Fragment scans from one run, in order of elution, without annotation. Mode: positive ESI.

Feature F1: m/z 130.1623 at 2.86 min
m/z	интенсивность
86.9851	54
88.9865	45
98.9583	100
108.0128	38
109.0122	52
110.9388	35
115.9114	62
116.9713	39
117.0026	42
118.0002	93
118.0231	45
119.0092	50
127.0125	49

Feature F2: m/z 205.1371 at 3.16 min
m/z	интенсивность
51.0385	14
109.0662	17
111.0834	16
132.8839	14
139.0595	18
144.0416	14
145.0659	13
145.0983	36
147.0808	29
155.0512	14
160.9857	13
162.9738	27
163.9387	13
165.1335	15
166.9921	18
178.1183	100
179.1234	14
182.0589	15
186.0634	13
189.0946	14
189.1631	20
196.1216	20

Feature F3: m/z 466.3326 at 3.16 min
m/z	интенсивность
133.1010	13
145.0946	17
158.0792	15
159.1140	16
199.1407	22
209.1312	18
211.1382	15
225.1291	10
244.1779	10
319.1602	12
319.2383	19
320.2477	14
337.2521	15
373.2013	13
389.3250	10
391.2018	12
412.2817	100
413.2868	18
430.2931	29
431.2952	28
432.3000	12
448.3039	20

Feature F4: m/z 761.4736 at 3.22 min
m/z	интенсивность
217.1206	5
287.1562	6
331.1654	5
343.1890	6
345.2017	5
357.2018	8
359.1819	6
359.2177	7
361.1922	16
362.1494	5
374.1808	5
375.2129	7
387.1644	5
389.1918	17
391.2082	37
392.2072	8
393.1474	7
393.2221	100
394.2278	18
395.2227	6
407.2016	11
409.2125	11

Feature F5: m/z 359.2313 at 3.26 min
m/z	интенсивность
92.0923	70
127.0416	76
136.1156	63
139.0056	58
157.1152	67
165.0620	78
183.0809	66
201.0131	72
253.1954	82
262.1280	100
276.0057	63
279.1959	67
280.1272	70
283.0503	63
283.0939	58
286.1091	82
299.0833	75
301.1107	85
329.2232	73
339.1891	61
341.2089	60
357.2019	98

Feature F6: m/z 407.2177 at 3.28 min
m/z	интенсивность
131.0867	9
176.1114	11
193.0813	19
219.0999	11
277.1405	34
285.1490	11
289.1707	9
303.1509	14
329.1710	30
330.1805	16
343.1863	11
344.1918	20
347.1811	18
355.1860	19
371.1828	15
373.1967	100
374.2010	21
375.2159	16
377.1935	18
387.1709	10
389.1914	32
405.1864	41

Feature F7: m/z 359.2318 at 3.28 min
m/z	интенсивность
93.9370	37
107.0840	39
133.0630	44
157.0977	38
158.1022	37
178.0608	53
179.0662	40
183.0674	46
191.0182	35
195.1251	43
210.1331	39
242.1110	36
245.1193	38
249.1011	42
253.2207	39
273.1824	38
278.1957	41
289.1403	40
328.2018	56
342.2090	40
343.1743	36
357.2041	100

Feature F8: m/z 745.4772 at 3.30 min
m/z	интенсивность
215.1082	8
343.1852	17
344.1928	15
357.1958	14
358.2083	11
359.1807	9
359.2162	41
360.2236	22
361.1947	12
362.2283	11
373.1972	35
374.1991	14
375.2129	100
376.2119	37
377.2287	41
389.1929	12
390.1857	10
391.2064	49
393.2235	51
407.2041	17
408.2087	18
743.4200	7

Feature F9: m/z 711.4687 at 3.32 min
m/z	интенсивность
215.1046	5
265.1140	5
357.1997	5
359.2176	100
360.2235	25
361.2289	6
362.2365	4
371.1819	4
373.1937	8
374.1941	6
375.2094	17
376.2147	7
377.2310	9
377.2847	5
378.2240	6
391.2127	6
637.2467	4

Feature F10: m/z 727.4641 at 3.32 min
m/z	интенсивность
215.0982	7
289.1370	5
329.1715	8
343.1936	8
345.1992	8
357.2010	15
358.1946	6
359.2187	100
360.1824	6
360.2201	17
361.2022	6
373.1989	9
374.1935	6
375.2107	31
376.2157	11
377.2292	27
389.1910	7
390.2003	8
391.2062	15
393.2209	19
394.2313	8
407.1985	6

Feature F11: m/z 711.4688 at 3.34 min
m/z	интенсивность
215.0992	8
276.1976	5
311.1609	5
315.1896	8
341.0356	5
345.2002	7
355.1930	5
357.1996	8
358.2073	8
359.2173	100
360.2217	25
361.2277	11
362.2297	7
369.1760	5
372.1821	5
373.1922	7
375.2136	33
376.2144	14
377.2271	17
378.2088	10
405.2026	7
447.1947	5

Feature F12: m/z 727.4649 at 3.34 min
m/z	интенсивность
177.0981	9
215.1031	11
257.1124	10
299.1488	11
303.1208	9
343.1905	20
358.2096	10
359.2160	63
360.2210	35
361.2157	17
362.2381	9
373.1957	16
375.2131	100
375.2655	9
376.2151	23
377.2252	34
378.2258	16
379.2416	9
391.2041	33
391.2718	10
392.2087	9
393.2254	23

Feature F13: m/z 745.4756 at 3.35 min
m/z	интенсивность
173.0897	11
221.1158	16
222.1113	14
345.2068	13
351.1812	11
359.1818	18
360.2194	11
361.2041	11
374.2004	19
375.2126	100
376.2161	34
377.2236	33
378.2309	11
379.2461	17
389.1895	22
391.2036	43
392.2116	13
393.2250	81
394.2239	32
395.2324	12
435.2379	12
532.1409	12

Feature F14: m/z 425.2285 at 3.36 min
m/z	интенсивность
146.0697	23
157.0902	16
161.0563	45
163.0353	16
189.0865	21
193.0813	82
206.1331	18
211.0891	16
217.0794	20
221.1132	22
228.0954	16
275.1220	23
293.1348	100
293.1783	17
297.0695	20
324.2294	18
341.1824	17
358.2093	19
359.1801	19
392.2091	22
393.1856	54
407.2384	17

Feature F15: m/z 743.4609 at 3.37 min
m/z	интенсивность
99.0671	10
189.0892	11
204.1120	10
232.1352	10
248.2662	10
287.0626	11
317.1708	13
329.1659	24
357.1988	13
359.1858	20
373.1986	18
375.2114	100
376.2141	43
377.2239	55
389.1925	62
390.1936	14
391.2087	74
392.2095	15
393.2218	28
508.2322	11
550.3096	12
743.4700	13

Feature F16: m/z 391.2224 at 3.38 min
m/z	интенсивность
175.0732	18
215.0995	12
229.1186	11
231.0974	19
263.1614	15
273.1851	11
275.1227	22
289.1779	17
301.1347	12
313.1720	12
317.1701	12
330.1698	15
332.1823	14
341.1689	17
357.2023	26
359.1804	92
360.1877	31
361.1957	37
373.1985	13
374.2014	21
375.2124	12
389.1911	100

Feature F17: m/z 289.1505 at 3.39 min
m/z	интенсивность
119.0741	47
128.0644	48
135.0425	47
145.0611	55
154.0887	48
159.1048	47
163.1115	60
164.1784	64
165.1335	51
173.1340	70
182.1046	66
204.0580	51
211.1274	53
213.1415	51
222.9365	62
223.1119	60
231.1262	60
242.9231	74
251.7348	60
258.9057	52
275.0640	48
287.1277	100

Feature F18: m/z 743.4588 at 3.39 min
m/z	интенсивность
128.9827	10
164.9801	10
259.1267	10
276.1213	10
332.2237	15
357.1958	14
358.2098	12
359.1799	21
359.2152	14
360.2269	21
373.1945	29
375.2114	100
376.2163	15
377.2275	73
378.2309	15
389.1936	71
390.1946	14
391.2076	55
392.2104	14
393.2180	28
408.2472	11
531.1904	10

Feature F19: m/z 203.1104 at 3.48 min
m/z	интенсивность
111.0036	38
119.0393	42
122.0513	58
128.0282	42
130.0694	41
137.0482	43
143.9412	38
147.0623	43
156.0913	42
160.0274	40
160.0536	50
162.9702	72
166.0837	41
170.0562	74
170.9930	59
173.1313	41
174.0530	85
179.0606	39
180.9807	100
182.0938	39
188.0559	39
196.0880	40

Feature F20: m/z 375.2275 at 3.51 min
m/z	интенсивность
166.0923	10
215.1016	16
216.1073	8
258.1499	6
259.1655	8
276.1707	12
299.1607	6
300.1689	6
301.1721	32
302.1756	8
315.1925	100
316.1962	26
339.1815	6
341.1692	15
341.2073	16
342.1747	14
342.2055	6
343.1883	35
344.1899	16
357.2027	34
358.2093	19
373.1969	24

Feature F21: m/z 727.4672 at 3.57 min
m/z	интенсивность
199.0001	7
216.1739	6
235.1132	7
259.1617	9
299.1630	6
314.7624	7
315.1859	7
339.1980	6
341.2031	6
351.2812	8
353.2162	6
357.1963	9
358.2109	7
361.2103	7
362.1979	6
373.1905	15
375.2110	100
375.2840	13
376.2148	31
377.2242	7
379.2102	7
616.1743	10

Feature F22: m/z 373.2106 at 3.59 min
m/z	интенсивность
173.1340	8
195.0360	9
219.1340	11
247.1196	9
257.1113	8
286.1544	15
296.1609	8
315.1538	17
315.1908	19
316.1630	9
339.1962	10
341.1701	100
342.1712	46
343.1848	33
344.1880	16
355.1860	36
356.1879	11
356.2162	17
357.2043	24
358.2088	12
371.1800	17
371.2359	10

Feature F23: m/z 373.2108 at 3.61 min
m/z	интенсивность
125.0951	11
145.0660	10
162.0533	11
192.1175	10
215.1062	14
257.1114	21
259.1649	11
261.1708	10
286.1506	31
287.1513	13
301.1732	15
315.1500	20
315.1894	18
316.1912	12
333.1460	11
341.1721	100
342.1743	24
343.1858	18
355.1852	29
357.2052	22
358.2044	9
371.1868	40

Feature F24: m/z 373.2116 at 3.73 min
m/z	интенсивность
107.0508	30
191.0647	31
202.1049	28
215.1048	52
230.0882	32
231.0953	50
238.1135	28
253.0999	29
257.1150	36
268.1440	49
273.1392	35
285.1481	36
286.1510	96
303.1530	45
315.1556	50
337.1754	31
339.1579	34
341.1739	58
343.1840	34
355.1833	33
356.1944	32
371.1841	100

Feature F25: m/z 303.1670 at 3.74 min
m/z	интенсивность
109.0972	42
146.0839	39
157.0925	53
158.1044	39
165.1282	40
171.1125	66
183.1099	47
189.1218	46
190.1743	43
197.1289	64
199.1517	41
201.0663	46
203.1063	39
222.1583	39
247.0442	43
257.9199	51
259.2461	42
281.7854	41
283.2252	60
289.1331	40
301.1449	73
301.2180	100

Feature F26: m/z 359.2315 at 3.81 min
m/z	интенсивность
105.0057	15
145.0990	16
158.1071	13
161.1349	16
162.1040	15
176.0824	14
217.1201	14
267.2031	18
280.1945	15
293.9902	15
301.2120	39
302.2188	16
327.1929	30
328.2018	18
329.2075	39
341.2128	13
342.2119	25
342.7763	14
343.2246	28
344.2335	13
357.1670	16
357.2014	100

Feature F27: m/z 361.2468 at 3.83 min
m/z	интенсивность
158.9618	15
185.1272	16
187.1443	13
207.1006	10
211.1442	11
213.1242	9
216.1129	12
217.1147	14
245.1527	21
283.1688	12
283.2052	14
299.1979	11
318.1798	12
325.2093	12
327.1876	13
328.1946	18
329.2085	70
330.2060	10
341.2099	10
342.2058	13
343.2199	27
359.2166	100

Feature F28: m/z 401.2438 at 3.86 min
m/z	интенсивность
105.0702	15
108.9998	17
115.0645	14
137.0554	13
143.0895	13
165.1311	16
171.1209	17
173.1332	15
180.0691	18
188.0999	14
209.0526	14
214.1249	13
217.0063	15
239.0087	14
271.0419	15
320.1391	17
341.2057	100
342.2104	39
343.2231	15
367.1948	14
385.4550	15
399.2142	21

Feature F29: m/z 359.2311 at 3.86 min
m/z	интенсивность
107.0869	49
125.0907	39
129.0665	34
131.0858	48
145.1020	35
157.0953	38
159.1225	34
171.1313	38
182.1047	38
213.0923	38
213.1707	62
214.1363	43
215.1032	34
227.1467	38
285.1843	54
299.1988	61
325.1694	38
326.1931	35
327.1464	58
327.1942	100
329.2089	89
357.2028	38

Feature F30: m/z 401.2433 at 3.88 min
m/z	интенсивность
105.0689	7
145.0995	5
147.0046	4
157.1028	4
179.0316	4
204.1064	5
258.1442	5
263.1086	4
274.1768	5
307.1294	4
317.1013	4
321.1888	5
326.1355	5
326.1858	4
329.1690	6
335.1799	13
341.2062	100
342.2110	13
343.2083	7
383.1353	5
389.4745	4
399.2061	7

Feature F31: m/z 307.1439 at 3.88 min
m/z	интенсивность
139.0760	18
162.9667	17
165.1336	28
169.1141	19
172.0803	21
179.0662	18
184.0382	18
194.9917	16
203.1783	18
227.8731	16
229.1187	100
230.1241	32
235.1289	16
247.1260	20
260.1981	20
265.1075	17
269.1099	22
271.1106	18
272.1702	18
288.1935	18
289.1708	16
305.2417	17

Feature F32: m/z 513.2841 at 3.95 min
m/z	интенсивность
188.1079	7
213.1356	6
219.0397	5
229.1168	13
231.1294	6
243.0936	5
259.0755	5
276.1609	6
277.1721	5
287.0490	5
305.1684	5
307.1314	100
308.1333	24
309.1338	9
325.1583	6
344.2331	5
355.0481	6
387.1640	6
396.2082	5
452.7885	6
455.2568	5
483.2426	5

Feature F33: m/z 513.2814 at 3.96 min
m/z	интенсивность
73.0077	5
119.0914	6
147.0768	7
158.9565	6
196.9334	5
199.0338	6
220.0600	5
229.1195	21
232.0773	7
233.0364	6
241.1794	5
241.7825	7
307.1311	100
308.1355	29
310.1225	5
326.1531	6
356.2114	6
375.1915	5
380.9229	5
412.2297	6
472.9861	5
513.2795	7

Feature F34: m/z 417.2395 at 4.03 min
m/z	интенсивность
149.0887	21
215.1051	28
234.1350	22
263.1162	30
266.1780	19
286.1447	21
287.1234	19
297.1792	25
299.1566	32
304.1573	18
304.1810	20
331.1871	24
339.1894	85
340.1924	40
343.1819	21
357.2041	100
358.2061	29
385.1978	45
399.2170	21
400.2188	92
401.2261	37
415.2071	61

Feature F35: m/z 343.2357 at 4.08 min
m/z	интенсивность
164.1223	27
166.1146	30
179.1594	32
186.1368	27
189.1194	30
191.0760	37
203.1407	27
206.1046	24
225.2218	27
227.1766	27
234.0771	33
239.1809	34
269.1543	28
283.2010	33
285.2126	43
287.0559	28
289.0963	24
303.1521	25
309.1647	29
313.2181	33
324.2546	24
341.2105	100

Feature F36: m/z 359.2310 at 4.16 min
m/z	интенсивность
145.0996	13
157.1003	11
173.1317	13
199.1437	10
211.1413	12
213.1590	10
229.1597	16
245.1504	12
272.1723	9
281.1647	10
300.9139	10
317.1747	15
325.1753	24
329.2060	50
330.2073	12
339.1915	10
340.1928	14
341.2082	12
342.2128	17
343.2287	10
357.0803	9
357.2008	100

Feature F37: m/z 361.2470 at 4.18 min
m/z	интенсивность
119.0959	9
183.1160	12
185.1361	14
225.1353	11
226.9503	16
229.1565	24
233.1264	12
245.1470	14
259.1868	14
266.1878	14
272.1673	13
280.0346	9
281.1719	13
293.1444	11
312.2010	11
327.1905	12
329.2045	87
330.2087	26
342.2097	17
343.2191	24
359.2199	100
359.2560	11

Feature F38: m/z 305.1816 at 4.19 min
m/z	интенсивность
117.0715	30
127.9766	32
128.0599	28
143.1021	27
145.0965	44
151.1137	29
159.1199	38
161.1374	28
173.0006	36
181.1283	28
189.0756	30
190.9743	31
197.1297	31
217.0813	36
229.1067	31
245.0746	27
257.0516	29
267.1727	30
272.0224	33
285.2281	52
303.1631	100
303.2265	42

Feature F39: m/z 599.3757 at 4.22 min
m/z	интенсивность
305.1725	23
306.1768	6
317.1723	100
318.1763	25
321.1544	4

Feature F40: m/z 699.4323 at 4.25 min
m/z	интенсивность
91.9818	5
97.0236	5
235.1305	6
240.0286	5
305.1704	48
306.1702	19
315.1944	6
318.1720	5
323.1689	5
325.1781	7
339.1865	6
342.2060	8
343.1863	6
357.2046	20
383.2114	5
383.2242	7
385.1980	7
415.2066	11
417.2239	100
418.2213	20
419.2338	6
437.1943	7

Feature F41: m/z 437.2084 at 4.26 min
m/z	интенсивность
117.0867	44
142.9594	57
147.1086	43
171.1080	45
175.1489	45
186.1370	43
187.1622	37
207.1749	50
229.0135	43
233.1495	46
242.1268	50
250.1360	51
255.1217	48
299.1662	37
305.1690	38
325.1912	41
347.1128	43
347.1529	49
359.2209	100
360.2213	58
373.1750	44
419.9203	51

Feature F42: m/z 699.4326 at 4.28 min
m/z	интенсивность
119.1351	7
283.1678	8
285.1776	7
305.1717	48
306.1767	19
313.2044	7
325.1764	8
343.1852	13
357.2022	32
359.2157	8
372.2183	10
385.1973	25
400.2115	15
401.2245	9
415.2075	16
416.2114	12
417.2247	100
417.2977	9
418.2277	37
419.2285	15
437.1911	12
438.1938	9

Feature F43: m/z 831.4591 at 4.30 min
m/z	интенсивность
265.0396	6
287.8322	6
319.1249	8
339.1856	6
345.8084	6
346.1861	5
383.2268	9
417.2235	43
418.2238	7
419.2257	11
430.9012	7
437.1915	100
438.1964	37
439.2024	11
462.2572	11
493.1705	9
537.2910	7
550.0952	7
605.2708	6
618.8217	6
689.0306	6
757.2589	6

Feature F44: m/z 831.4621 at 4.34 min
m/z	интенсивность
186.0933	4
215.1057	10
296.1954	4
299.1686	9
305.9131	5
311.1467	4
327.2938	5
355.0971	5
357.2016	17
358.2097	6
417.0980	6
417.2225	65
418.2264	31
419.2326	8
420.2489	5
437.1908	100
438.1943	42
439.1959	14
603.3378	4

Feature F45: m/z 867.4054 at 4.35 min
m/z	интенсивность
205.0857	4
269.2719	4
437.1955	8
453.1667	100
453.2293	7
454.1697	26
455.1629	16
456.1712	5
723.4025	4

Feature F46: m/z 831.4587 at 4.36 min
m/z	интенсивность
343.1871	6
357.2016	8
417.2226	100
418.2276	24
437.1926	73
438.1948	23
439.1945	12

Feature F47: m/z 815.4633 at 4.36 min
m/z	интенсивность
133.1021	4
199.8943	4
293.1409	5
341.2086	9
357.1958	6
386.2092	5
391.1692	5
401.2293	7
402.2272	7
417.2224	17
418.2461	7
419.2241	5
437.1906	100
438.1938	25
439.2005	7
453.1682	5
534.1304	4

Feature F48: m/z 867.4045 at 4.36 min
m/z	интенсивность
253.0338	4
417.2216	5
437.1920	4
453.1645	100
454.1696	27
455.1685	14
456.1685	8

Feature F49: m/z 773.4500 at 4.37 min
m/z	интенсивность
177.0847	5
195.0389	6
233.1097	6
361.1612	5
361.2482	5
361.8802	5
364.2506	6
395.1710	5
395.2501	8
407.1139	6
417.2115	6
423.1234	7
437.1929	100
437.2662	6
438.1927	35
439.2002	12
440.6607	6
453.1576	6
454.4547	5
532.1450	6
601.2080	5
658.0334	5

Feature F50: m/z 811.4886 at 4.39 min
m/z	интенсивность
297.1782	6
299.1608	6
357.2020	13
358.2056	9
385.2001	5
400.2145	5
401.2250	5
417.2225	100
418.2272	31
419.2339	5
437.1927	26
438.1938	5

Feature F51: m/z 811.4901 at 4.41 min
m/z	интенсивность
318.1770	4
339.1942	6
357.2026	15
358.2039	4
417.2225	100
418.2236	35
437.1953	15

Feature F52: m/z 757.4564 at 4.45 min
m/z	интенсивность
185.1173	8
210.0237	7
213.0430	7
249.1705	8
272.1474	8
318.1871	6
343.2267	10
379.0732	6
387.7563	7
389.1057	8
403.1843	7
417.2215	7
418.2292	9
437.1918	100
437.3376	8
438.1936	41
439.2024	20
454.1710	7
474.7074	9
519.1270	7
579.0744	7
753.3538	6

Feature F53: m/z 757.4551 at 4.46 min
m/z	интенсивность
191.0319	8
265.1949	9
301.0104	8
313.0418	10
339.2021	10
345.2088	8
348.1773	8
384.2246	10
404.3235	8
408.2190	8
415.1976	8
416.2121	10
417.2320	8
426.2036	10
437.1887	100
437.2787	8
438.1916	18
439.1940	20
473.2421	8
476.3039	9
499.1642	10
556.0253	9

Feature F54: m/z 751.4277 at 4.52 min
m/z	интенсивность
417.2232	6
437.1912	100
438.1949	37
439.2018	12

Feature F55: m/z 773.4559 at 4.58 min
m/z	интенсивность
229.0852	10
292.9701	7
312.1687	7
322.8721	7
324.8673	8
326.1457	7
389.0222	9
402.1089	10
437.1952	100
438.1951	28
439.1989	10
440.1964	7
451.1970	7
454.1613	8
457.1523	8
491.2663	8
502.3526	7
567.8957	9
570.8878	8
611.2091	7
726.2682	7
737.4410	8

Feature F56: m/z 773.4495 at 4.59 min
m/z	интенсивность
249.0380	6
257.1693	6
276.1012	6
280.1308	6
296.1471	6
336.2186	7
337.1755	7
356.2189	6
357.1958	7
358.2429	7
359.2212	6
361.2138	6
381.1988	6
388.9203	6
404.1351	6
405.1641	7
408.2227	8
437.1922	100
438.1962	21
439.1943	11
440.2801	7
472.9689	7

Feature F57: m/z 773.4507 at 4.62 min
m/z	интенсивность
125.0905	5
199.0311	5
241.0466	5
270.9956	5
289.0758	6
299.1862	6
346.9378	6
359.2105	5
360.2153	5
369.2895	6
374.2131	9
398.2192	6
403.2401	5
415.2096	10
417.2170	6
436.1139	6
437.1921	100
438.1918	25
439.2052	14
453.1505	6
479.2447	6
484.7899	6

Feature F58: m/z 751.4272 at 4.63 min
m/z	интенсивность
204.1119	6
249.1072	7
259.1714	6
266.1356	7
319.2241	6
337.2095	8
340.1903	7
342.2087	7
359.2137	7
359.2637	7
411.1986	6
415.2014	6
417.2166	7
418.2323	12
437.1917	100
438.1941	50
439.2175	7
458.1789	6
473.2116	7
491.7344	7
541.0754	7
565.0018	6

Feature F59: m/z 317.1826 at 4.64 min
m/z	интенсивность
103.0486	60
107.0509	57
109.1139	75
116.9379	64
122.0242	72
135.0771	61
146.1033	60
160.0602	67
161.1296	56
162.1367	58
162.8624	58
173.0894	61
179.9567	60
201.1200	57
240.9848	62
256.2160	69
257.1485	58
267.2309	61
269.8925	58
289.2179	58
299.2033	100
315.1907	94

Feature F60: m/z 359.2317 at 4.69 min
m/z	интенсивность
121.0435	12
132.0877	11
215.1010	17
216.1089	18
243.1359	15
246.9885	11
257.1494	21
261.1739	16
272.1735	16
279.1870	19
281.1696	14
285.1789	34
299.1965	54
314.2217	13
325.2129	24
327.1920	100
328.1931	19
335.1326	12
341.2033	36
342.2162	51
343.2154	26
357.2006	42

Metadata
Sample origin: Cyanobacteria
Acquired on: maXis
Preparation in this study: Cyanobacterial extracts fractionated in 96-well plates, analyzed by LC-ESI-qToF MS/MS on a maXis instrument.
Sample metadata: method: LC-ESI-qToF MS/MS, maXis
Project: Cyanobacteria
